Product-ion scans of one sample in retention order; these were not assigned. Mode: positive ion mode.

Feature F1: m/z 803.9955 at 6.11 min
strong (>30%): 184.0735 783.5794 782.5594 784.5689 784.5975
medium (5-30%): 783.5197 782.6290 621.4670 783.5560 782.5867
weak (<5%): 784.5353

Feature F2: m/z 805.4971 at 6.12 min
strong (>30%): 184.0726
medium (5-30%): 782.5764 622.5019 746.4932 803.9757
weak (<5%): 568.3411 802.9839 185.0838 125.0019 745.4597

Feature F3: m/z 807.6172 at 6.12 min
strong (>30%): 184.0718 185.0740
medium (5-30%): 804.9975 124.9990 184.8561 86.0968
weak (<5%): 497.3427 184.9643 624.5057 496.3398 551.3312

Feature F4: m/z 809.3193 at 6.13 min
strong (>30%): 184.0726 185.0757
medium (5-30%): 186.0770 806.9960
weak (<5%): 124.9990 187.0795

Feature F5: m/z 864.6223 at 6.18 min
strong (>30%): 806.5709 723.5353
medium (5-30%): 184.0730

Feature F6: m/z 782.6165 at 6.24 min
strong (>30%): 184.0724
medium (5-30%): 780.0750 124.9997 496.3392 184.8571 185.0657 184.9628 185.1678
weak (<5%): 86.0978 526.3297 478.3279 599.5010 166.0626

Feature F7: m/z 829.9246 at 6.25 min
strong (>30%): 809.5824 782.5638 184.0736 646.4820 808.5725
medium (5-30%): 770.5102 770.4790 810.5981 646.5114 645.4659 810.5576 808.6121 804.5595 807.5489 807.5970 771.5406 809.6270 625.5158

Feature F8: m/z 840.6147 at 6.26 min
strong (>30%): 699.5339
medium (5-30%): 782.5704
weak (<5%): 184.0729

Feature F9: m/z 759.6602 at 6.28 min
strong (>30%): 184.0729 185.0755
medium (5-30%): 757.1520 125.0002
weak (<5%): 86.0979 497.3442 184.9625 576.5043 496.3384

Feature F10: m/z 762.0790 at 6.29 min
strong (>30%): 184.0738 185.0769 186.0778
medium (5-30%): 187.0814
weak (<5%): 125.0006 759.5767 759.1604

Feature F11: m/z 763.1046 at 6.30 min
strong (>30%): 184.0731 623.5036 185.0759 186.0763
medium (5-30%): 187.0800 622.4800 622.5031
weak (<5%): 124.9973 743.5378

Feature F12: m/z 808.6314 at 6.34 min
strong (>30%): 184.0732
medium (5-30%): 806.0074 125.0004 496.3412 185.0685 184.8575 184.9641 185.1694
weak (<5%): 86.0981 552.3463 625.5193 478.3293

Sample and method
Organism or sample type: Mus musculus
Genotype: wild type
Material: tibialis anterior skeletal muscle
Method: positive mode
Project: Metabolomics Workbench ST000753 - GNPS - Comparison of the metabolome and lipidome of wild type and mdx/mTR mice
